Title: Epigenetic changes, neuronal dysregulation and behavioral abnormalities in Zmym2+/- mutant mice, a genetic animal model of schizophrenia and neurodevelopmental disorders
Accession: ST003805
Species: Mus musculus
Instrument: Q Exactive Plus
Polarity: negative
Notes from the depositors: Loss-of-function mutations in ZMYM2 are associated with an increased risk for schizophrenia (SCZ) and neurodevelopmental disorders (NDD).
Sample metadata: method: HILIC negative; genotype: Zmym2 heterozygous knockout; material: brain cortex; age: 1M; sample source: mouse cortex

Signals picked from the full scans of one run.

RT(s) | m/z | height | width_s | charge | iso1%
203 | 536.158 | 2.2e5 | 5 | 1 | 33
203 | 270.065 | 1.5e5 | 5 | - | -
203 | 303.050 | 1.4e5 | 7 | - | -
203 | 539.142 | 1.2e5 | 3 | - | -
203 | 177.047 | 1.2e5 | 13 | - | -
203 | 266.650 | 3.6e5 | 3 | 1 | 12
203 | 267.494 | 2.5e5 | 3 | - | -
203 | 180.034 | 2.2e5 | 5 | - | -
203 | 573.111 | 1.8e5 | 5 | 1 | 25
203 | 246.941 | 2.4e5 | 14 | - | -
203 | 101.024 | 2.1e5 | 22 | - | -
204 | 76.970 | 1.2e6 | 2 | - | -
204 | 535.154 | 1.0e6 | 5 | - | -
204 | 94.981 | 6.7e5 | 2 | - | -
204 | 136.937 | 1.6e5 | 5 | - | -
204 | 88.043 | 1.5e5 | 2 | - | -
204 | 182.049 | 1.3e5 | 3 | - | -
204 | 267.502 | 1.1e5 | 4 | - | -
204 | 95.997 | 3.1e5 | 3 | - | -
204 | 103.004 | 2.5e5 | 1 | - | -
204 | 206.013 | 2.0e5 | 4 | - | -
204 | 638.257 | 1.5e5 | 6 | - | -
205 | 395.101 | 1.1e6 | 12 | 1 | 16
205 | 97.988 | 8.3e5 | 2 | - | -
205 | 330.070 | 6.2e5 | 7 | 1 | 12
205 | 159.078 | 2.6e5 | 4 | - | -
205 | 157.124 | 1.8e5 | 5 | - | -
205 | 121.030 | 1.2e5 | 14 | - | -
205 | 334.211 | 1.2e5 | 4 | - | -
205 | 394.105 | 3.1e5 | 6 | - | -
205 | 136.035 | 2.3e5 | 4 | - | -
205 | 409.080 | 6.7e5 | 5 | 1 | 12
205 | 128.035 | 2.2e5 | 6 | - | -
205 | 408.084 | 1.7e5 | 5 | - | -
205 | 233.118 | 4.2e5 | 5 | - | -
205 | 188.987 | 2.2e5 | 3 | - | -
205 | 114.020 | 1.7e5 | 5 | - | -
205 | 117.056 | 1.4e5 | 2 | - | -
205 | 171.103 | 1.4e5 | 7 | - | -
206 | 315.197 | 4.6e5 | 5 | 1 | 24
206 | 351.218 | 4.4e5 | 5 | 1 | 23
206 | 333.208 | 4.1e5 | 5 | - | -
206 | 75.009 | 3.7e5 | 2 | - | -
206 | 251.129 | 1.3e5 | 4 | - | -
206 | 451.091 | 1.3e5 | 6 | - | -
206 | 129.019 | 2.3e5 | 7 | - | -
206 | 142.999 | 1.5e5 | 7 | - | -
206 | 76.970 | 9.4e5 | 2 | - | -
206 | 119.017 | 3.4e5 | 14 | - | -
206 | 335.080 | 1.9e5 | 5 | - | -
207 | 158.912 | 9.5e5 | 27 | 1 | 3
207 | 131.071 | 2.9e5 | 2 | - | -
207 | 95.997 | 3.0e5 | 4 | - | -
207 | 116.051 | 2.3e5 | 5 | - | -
207 | 352.052 | 4.1e5 | 5 | - | -
207 | 145.087 | 2.5e5 | 4 | - | -
207 | 73.030 | 2.4e5 | 2 | - | -
207 | 159.093 | 1.4e5 | 4 | - | -
207 | 103.004 | 1.2e6 | 2 | - | -
208 | 346.987 | 7.0e5 | 11 | - | -
208 | 289.056 | 3.3e5 | 4 | 1 | 13
208 | 130.087 | 2.7e5 | 3 | - | -
208 | 407.282 | 2.2e5 | 25 | - | -
208 | 393.067 | 1.9e5 | 4 | 1 | 19
208 | 225.065 | 1.1e5 | 3 | - | -
208 | 76.970 | 8.3e5 | 6 | - | -
208 | 117.056 | 7.2e5 | 2 | - | -
209 | 197.954 | 1.1e5 | 6 | - | -
209 | 97.988 | 7.5e5 | 2 | - | -
209 | 131.071 | 5.5e5 | 2 | 1 | 9
209 | 239.040 | 1.2e5 | 6 | - | -
210 | 73.030 | 2.6e5 | 2 | - | -
210 | 117.056 | 1.3e6 | 2 | - | -
210 | 259.955 | 7.0e5 | 11 | - | -
210 | 124.007 | 4.2e5 | 1 | - | -
210 | 115.997 | 4.8e5 | 4 | - | -
210 | 85.027 | 3.4e5 | 4 | - | -
210 | 157.012 | 3.2e5 | 4 | - | -
210 | 187.981 | 1.7e5 | 3 | - | -
211 | 99.006 | 1.4e5 | 6 | - | -
211 | 228.997 | 2.3e5 | 4 | - | -
212 | 113.022 | 2.5e5 | 6 | - | -
212 | 79.957 | 1.8e5 | 1 | - | -
212 | 147.030 | 1.8e5 | 5 | - | -
212 | 129.020 | 1.4e5 | 8 | - | -
212 | 152.002 | 3.4e5 | 5 | 1 | 5
213 | 126.003 | 5.6e5 | 1 | - | -
213 | 71.050 | 1.1e5 | 4 | - | -
213 | 97.988 | 7.4e5 | 2 | - | -
213 | 145.014 | 1.3e5 | 11 | - | -
214 | 208.985 | 1.1e6 | 2 | 1 | 4
214 | 217.003 | 6.5e5 | 27 | 1 | 8
214 | 189.088 | 4.6e5 | 4 | 1 | 8
214 | 126.012 | 1.6e5 | 1 | - | -
214 | 126.987 | 1.6e5 | 1 | - | -
214 | 250.001 | 1.1e5 | 3 | - | -
214 | 171.078 | 1.3e5 | 4 | - | -
214 | 74.025 | 2.7e5 | 1 | - | -
214 | 271.988 | 1.4e5 | 3 | - | -
214 | 245.067 | 1.3e5 | 4 | - | -
214 | 272.008 | 1.2e5 | 3 | - | -
215 | 169.018 | 7.6e5 | 4 | 1 | 6
215 | 190.055 | 7.3e5 | 4 | 1 | 8
215 | 126.012 | 3.7e5 | 1 | - | -
215 | 115.077 | 2.2e5 | 5 | - | -
215 | 206.011 | 2.1e5 | 9 | - | -
215 | 141.980 | 1.8e5 | 5 | - | -
215 | 138.056 | 1.1e5 | 4 | - | -
215 | 127.051 | 4.7e5 | 1 | - | -
215 | 182.046 | 2.7e5 | 4 | - | -
215 | 148.044 | 1.6e5 | 3 | - | -
215 | 142.051 | 1.4e5 | 4 | - | -
215 | 158.082 | 1.4e5 | 4 | - | -
215 | 72.993 | 1.1e5 | 2 | - | -
215 | 599.321 | 8.3e5 | 4 | 1 | 35
215 | 95.997 | 2.5e5 | 8 | - | -
215 | 133.014 | 2.3e5 | 4 | - | -
215 | 418.001 | 2.1e5 | 3 | - | -
215 | 264.109 | 1.3e5 | 4 | - | -
215 | 95.935 | 1.2e5 | 4 | - | -
215 | 74.025 | 5.7e5 | 1 | - | -
215 | 126.987 | 5.2e5 | 2 | - | -
215 | 453.928 | 1.1e5 | 3 | 1 | 31
215 | 96.976 | 1.1e5 | 7 | - | -
216 | 97.988 | 6.1e5 | 11 | - | -
216 | 99.009 | 2.0e5 | 5 | - | -
216 | 174.017 | 1.2e5 | 4 | - | -
216 | 94.981 | 1.2e6 | 1 | - | -
216 | 106.981 | 6.6e5 | 2 | - | -
216 | 126.012 | 1.0e6 | 2 | - | -
216 | 619.291 | 5.7e5 | 5 | - | -
216 | 597.305 | 1.5e5 | 3 | - | -
217 | 188.057 | 1.7e5 | 4 | - | -
217 | 165.056 | 1.2e5 | 4 | - | -
217 | 122.976 | 1.9e5 | 7 | - | -
217 | 101.072 | 1.5e5 | 2 | - | -
217 | 188.093 | 1.2e5 | 5 | - | -
217 | 126.987 | 9.3e5 | 3 | - | -
217 | 125.991 | 1.8e5 | 4 | - | -
217 | 131.035 | 1.3e5 | 5 | - | -
217 | 106.981 | 1.0e6 | 2 | - | -
218 | 620.295 | 2.0e5 | 4 | - | -
218 | 125.995 | 4.3e5 | 4 | - | -
218 | 375.951 | 2.1e5 | 5 | - | -
218 | 228.052 | 7.1e5 | 4 | - | -
218 | 176.039 | 1.6e5 | 7 | - | -
218 | 253.050 | 1.2e5 | 4 | - | -
219 | 106.981 | 1.4e6 | 1 | - | -
219 | 242.177 | 4.4e5 | 6 | - | -
219 | 353.234 | 2.7e5 | 5 | - | -
219 | 281.997 | 1.4e5 | 4 | - | -
219 | 163.061 | 1.2e5 | 6 | - | -
219 | 571.290 | 3.0e5 | 5 | 1 | 31
219 | 127.015 | 1.9e5 | 4 | - | -
219 | 84.045 | 2.3e5 | 2 | - | -
219 | 369.229 | 1.4e5 | 4 | - | -
220 | 81.953 | 1.0e6 | 6 | - | -
220 | 374.037 | 6.2e5 | 4 | - | -
220 | 624.068 | 6.2e5 | 4 | - | -
220 | 130.087 | 2.7e5 | 54 | - | -
220 | 72.009 | 1.7e5 | 8 | - | -
220 | 250.020 | 1.1e5 | 3 | - | -
220 | 749.085 | 4.0e5 | 3 | - | -
220 | 626.065 | 1.6e5 | 4 | - | -
221 | 125.005 | 1.4e6 | 3 | - | -
221 | 123.672 | 3.0e5 | 3 | - | -
221 | 80.957 | 2.1e5 | 3 | - | -
221 | 81.962 | 1.5e5 | 6 | - | -
221 | 127.007 | 5.0e5 | 5 | - | -
221 | 133.051 | 4.1e5 | 9 | - | -
221 | 521.033 | 1.8e5 | 9 | - | -
221 | 625.071 | 1.3e5 | 2 | - | -
221 | 93.973 | 1.2e5 | 5 | - | -
221 | 137.025 | 1.9e5 | 7 | - | -
221 | 73.156 | 1.6e5 | 8 | - | -
221 | 80.965 | 7.0e5 | 6 | - | -
221 | 73.155 | 1.4e5 | 7 | - | -
222 | 131.083 | 6.9e5 | 5 | - | -
222 | 167.021 | 1.3e5 | 5 | - | -
222 | 147.069 | 1.1e5 | 6 | - | -
222 | 292.059 | 9.5e5 | 5 | - | -
223 | 396.019 | 1.1e5 | 10 | - | -
223 | 142.039 | 2.1e5 | 4 | - | -
223 | 183.018 | 1.1e5 | 3 | - | -
223 | 107.025 | 2.7e5 | 4 | - | -
223 | 168.963 | 2.0e5 | 3 | - | -
223 | 177.023 | 1.3e5 | 4 | - | -
224 | 84.046 | 1.2e6 | 6 | 1 | 6
224 | 146.059 | 8.2e5 | 6 | - | -
224 | 80.917 | 6.2e5 | 3 | - | -
224 | 78.919 | 4.7e5 | 3 | - | -
224 | 82.030 | 4.3e5 | 6 | - | -
224 | 99.056 | 3.9e5 | 5 | - | -
224 | 86.025 | 3.6e5 | 4 | - | -
224 | 97.041 | 3.1e5 | 5 | - | -
224 | 129.056 | 2.7e5 | 4 | - | -
224 | 190.036 | 2.6e5 | 5 | - | -
224 | 407.281 | 1.7e5 | 5 | - | -
224 | 72.993 | 1.8e5 | 3 | - | -
224 | 123.992 | 1.1e6 | 4 | - | -
224 | 227.065 | 3.7e5 | 4 | - | -
224 | 418.001 | 3.4e5 | 3 | - | -
224 | 308.033 | 1.1e5 | 2 | - | -
224 | 130.051 | 1.3e6 | 4 | 1 | 7
224 | 181.029 | 9.9e5 | 3 | - | -
224 | 313.113 | 8.3e5 | 3 | 1 | 13
224 | 147.066 | 7.0e5 | 5 | - | -
224 | 163.040 | 4.8e5 | 4 | - | -
224 | 98.025 | 4.4e5 | 6 | - | -
224 | 447.130 | 4.0e5 | 3 | - | -
224 | 375.950 | 3.1e5 | 2 | - | -
224 | 174.089 | 2.3e5 | 4 | - | -
224 | 286.978 | 1.7e5 | 9 | - | -
224 | 173.046 | 1.5e5 | 3 | - | -
224 | 119.050 | 1.1e5 | 3 | - | -
225 | 309.113 | 8.4e5 | 4 | - | -
225 | 564.998 | 2.2e5 | 2 | - | -
225 | 453.928 | 1.5e5 | 2 | - | -
225 | 93.035 | 1.1e5 | 10 | - | -
225 | 203.021 | 5.5e5 | 2 | - | -
225 | 108.996 | 1.2e5 | 4 | - | -
225 | 205.018 | 1.8e5 | 3 | - | -
225 | 227.202 | 1.2e5 | 3 | - | -
226 | 485.132 | 3.7e5 | 4 | 1 | 26
226 | 92.928 | 5.4e5 | 1 | - | -
226 | 310.903 | 3.9e5 | 2 | 1 | 23
226 | 257.076 | 2.0e5 | 3 | - | -
226 | 201.088 | 1.4e5 | 4 | - | -
226 | 108.013 | 1.4e5 | 4 | - | -
226 | 181.966 | 1.0e6 | 5 | - | -
226 | 233.924 | 7.3e5 | 2 | 1 | 15
226 | 208.985 | 5.1e5 | 3 | - | -
226 | 288.909 | 4.6e5 | 2 | - | -
226 | 183.963 | 3.3e5 | 5 | - | -
226 | 252.066 | 3.2e5 | 4 | - | -
226 | 270.899 | 1.9e5 | 2 | - | -
226 | 182.997 | 1.7e5 | 4 | - | -
226 | 287.912 | 1.5e5 | 2 | - | -
226 | 129.019 | 1.1e5 | 2 | - | -
226 | 370.869 | 1.1e5 | 1 | - | -
226 | 210.932 | 9.2e5 | 8 | - | -
226 | 286.912 | 9.1e5 | 2 | - | -
226 | 74.025 | 6.6e5 | 1 | - | -
226 | 234.922 | 5.4e5 | 2 | - | -
226 | 292.892 | 4.3e5 | 2 | - | -
226 | 268.902 | 3.1e5 | 2 | - | -
226 | 246.941 | 2.9e5 | 2 | - | -
227 | 125.036 | 6.0e5 | 2 | - | -
227 | 171.028 | 2.4e5 | 5 | - | -
227 | 94.925 | 7.3e5 | 2 | - | -
227 | 380.147 | 3.1e5 | 3 | 1 | 17
227 | 313.006 | 3.0e5 | 5 | - | -
227 | 217.120 | 3.0e5 | 3 | - | -
227 | 189.004 | 2.8e5 | 3 | - | -
227 | 209.934 | 2.3e5 | 8 | - | -
227 | 244.131 | 2.1e5 | 2 | - | -
227 | 389.169 | 1.8e5 | 4 | - | -
227 | 187.109 | 1.7e5 | 7 | - | -
227 | 332.147 | 1.5e5 | 3 | - | -
227 | 74.025 | 1.3e6 | 1 | - | -
227 | 267.074 | 5.8e5 | 8 | - | -
227 | 199.073 | 1.7e5 | 3 | - | -
227 | 255.822 | 1.4e5 | 2 | - | -
228 | 250.094 | 2.6e5 | 4 | - | -
228 | 92.928 | 1.2e6 | 2 | - | -
228 | 126.003 | 5.3e5 | 3 | - | -
229 | 201.038 | 6.7e5 | 5 | - | -
229 | 299.990 | 1.8e5 | 5 | - | -
229 | 189.034 | 1.8e5 | 4 | - | -
229 | 128.999 | 7.7e5 | 2 | - | -
229 | 205.029 | 2.1e5 | 3 | - | -
229 | 71.014 | 1.2e6 | 3 | - | -
229 | 254.034 | 7.1e5 | 6 | - | -
229 | 222.012 | 6.5e5 | 5 | - | -
229 | 225.026 | 5.4e5 | 7 | - | -
229 | 154.062 | 3.9e5 | 7 | - | -
229 | 165.838 | 2.8e5 | 6 | - | -
229 | 128.055 | 2.7e5 | 1 | - | -
229 | 292.892 | 2.5e5 | 3 | - | -
229 | 227.023 | 2.5e5 | 2 | - | -
229 | 154.018 | 2.5e5 | 5 | - | -
229 | 170.834 | 2.3e5 | 5 | - | -
229 | 201.802 | 2.0e5 | 3 | - | -
229 | 155.046 | 1.8e5 | 4 | - | -
229 | 268.801 | 1.6e5 | 8 | - | -
229 | 283.006 | 1.5e5 | 3 | - | -
229 | 488.287 | 1.2e5 | 7 | - | -
229 | 364.913 | 1.2e5 | 3 | - | -
229 | 455.086 | 1.2e5 | 7 | - | -
229 | 145.014 | 1.1e5 | 12 | - | -
229 | 70.946 | 1.1e6 | 6 | - | -
229 | 126.020 | 6.2e5 | 1 | - | -
229 | 293.034 | 5.6e5 | 2 | - | -
229 | 247.041 | 5.2e5 | 6 | - | -
229 | 116.035 | 4.0e5 | 4 | - | -
229 | 164.039 | 3.7e5 | 5 | - | -
229 | 270.976 | 3.0e5 | 6 | - | -
229 | 344.147 | 2.7e5 | 4 | - | -
229 | 148.991 | 2.7e5 | 5 | - | -
229 | 146.983 | 1.9e5 | 4 | - | -
229 | 72.993 | 1.9e5 | 5 | - | -
229 | 300.987 | 1.9e5 | 2 | - | -
229 | 74.940 | 1.7e5 | 5 | - | -
229 | 135.030 | 1.6e5 | 3 | - | -
229 | 280.979 | 1.6e5 | 3 | - | -
229 | 247.014 | 1.4e5 | 5 | - | -
229 | 142.051 | 1.4e5 | 3 | - | -
229 | 173.093 | 1.3e5 | 4 | - | -
230 | 160.062 | 7.7e5 | 4 | - | -
230 | 130.996 | 6.8e5 | 6 | - | -
230 | 249.038 | 2.2e5 | 5 | - | -
230 | 143.046 | 1.4e5 | 4 | - | -
230 | 114.024 | 1.4e5 | 3 | - | -
230 | 318.131 | 1.3e5 | 3 | - | -
230 | 376.968 | 1.2e5 | 3 | - | -
230 | 305.069 | 1.2e5 | 6 | - | -
230 | 97.965 | 1.1e5 | 3 | - | -
230 | 337.084 | 1.1e5 | 5 | - | -
230 | 128.999 | 1.0e6 | 4 | - | -
230 | 223.029 | 5.2e5 | 7 | - | -
230 | 144.870 | 1.9e5 | 5 | - | -
230 | 132.993 | 1.6e5 | 5 | - | -
230 | 327.016 | 1.4e5 | 4 | - | -
230 | 304.946 | 1.2e5 | 5 | - | -
230 | 525.348 | 1.1e6 | 4 | 1 | 34
230 | 325.019 | 3.0e5 | 5 | - | -
230 | 115.021 | 4.3e5 | 4 | - | -
230 | 583.285 | 2.4e5 | 3 | - | -
230 | 381.085 | 2.0e5 | 9 | - | -
230 | 128.039 | 1.5e5 | 2 | - | -
230 | 281.249 | 1.5e5 | 3 | - | -
230 | 319.056 | 1.5e5 | 6 | - | -
230 | 194.994 | 1.3e5 | 4 | - | -
230 | 211.932 | 1.2e5 | 5 | - | -
231 | 334.083 | 1.1e6 | 4 | - | -
231 | 72.943 | 8.6e5 | 5 | - | -
231 | 321.131 | 4.1e5 | 6 | - | -
231 | 128.030 | 3.2e5 | 2 | - | -
231 | 293.176 | 3.1e5 | 6 | - | -
231 | 145.051 | 2.6e5 | 3 | - | -
231 | 584.279 | 2.3e5 | 3 | - | -
231 | 146.867 | 1.7e5 | 6 | - | -
231 | 203.104 | 1.5e5 | 6 | - | -
231 | 444.242 | 1.3e5 | 7 | - | -
231 | 245.031 | 1.3e5 | 3 | - | -
231 | 94.925 | 1.1e6 | 4 | - | -
231 | 350.110 | 2.8e5 | 6 | - | -
231 | 339.035 | 2.1e5 | 2 | - | -
231 | 504.304 | 1.9e5 | 4 | - | -
231 | 546.304 | 1.7e5 | 3 | - | -
231 | 532.325 | 1.1e5 | 4 | - | -
231 | 582.282 | 6.3e5 | 3 | - | -
231 | 336.083 | 4.7e5 | 5 | - | -
231 | 163.840 | 2.4e5 | 3 | - | -
231 | 253.021 | 2.2e5 | 5 | - | -
231 | 142.999 | 1.7e5 | 7 | - | -
231 | 503.279 | 1.6e5 | 6 | - | -
231 | 166.999 | 1.5e5 | 5 | - | -
231 | 72.046 | 1.4e5 | 4 | - | -
231 | 135.895 | 1.4e5 | 4 | - | -
231 | 526.286 | 5.3e5 | 4 | 1 | 31
231 | 162.839 | 4.5e5 | 6 | - | -
231 | 464.302 | 3.2e5 | 4 | - | -
231 | 135.032 | 2.9e5 | 4 | - | -
231 | 584.245 | 1.3e5 | 4 | - | -
231 | 161.057 | 1.3e5 | 6 | - | -
231 | 317.059 | 1.1e5 | 6 | - | -
231 | 463.265 | 1.1e5 | 3 | - | -
232 | 134.895 | 9.1e5 | 6 | - | -
232 | 160.842 | 6.0e5 | 6 | - | -
232 | 174.017 | 5.7e5 | 3 | - | -
232 | 531.322 | 2.7e5 | 5 | - | -
232 | 465.306 | 1.9e5 | 3 | - | -
232 | 100.040 | 1.6e5 | 6 | - | -
232 | 168.836 | 1.5e5 | 6 | - | -
232 | 304.152 | 1.4e5 | 4 | - | -
232 | 132.868 | 1.3e5 | 6 | - | -
232 | 134.865 | 1.3e5 | 4 | - | -
232 | 145.034 | 1.1e5 | 4 | - | -
232 | 186.026 | 1.1e5 | 3 | - | -
232 | 256.077 | 1.1e5 | 4 | - | -
232 | 129.019 | 1.4e6 | 2 | - | -
232 | 128.030 | 7.9e5 | 1 | - | -
232 | 136.892 | 3.0e5 | 5 | - | -
232 | 461.269 | 2.5e5 | 8 | - | -
232 | 110.985 | 2.4e5 | 3 | - | -
232 | 96.922 | 2.3e5 | 8 | - | -
232 | 212.024 | 1.6e5 | 4 | - | -
232 | 195.811 | 1.0e6 | 6 | - | -
232 | 231.099 | 3.9e5 | 4 | - | -
232 | 528.282 | 2.0e5 | 5 | - | -
232 | 164.836 | 2.0e5 | 5 | - | -
232 | 219.101 | 2.0e5 | 4 | - | -
232 | 128.045 | 1.7e5 | 4 | - | -
232 | 71.050 | 1.4e5 | 2 | - | -
232 | 272.089 | 1.2e5 | 3 | - | -
232 | 332.058 | 1.2e5 | 3 | - | -
233 | 217.791 | 2.8e5 | 4 | - | -
233 | 489.281 | 1.8e5 | 6 | - | -
233 | 260.060 | 1.5e5 | 3 | - | -
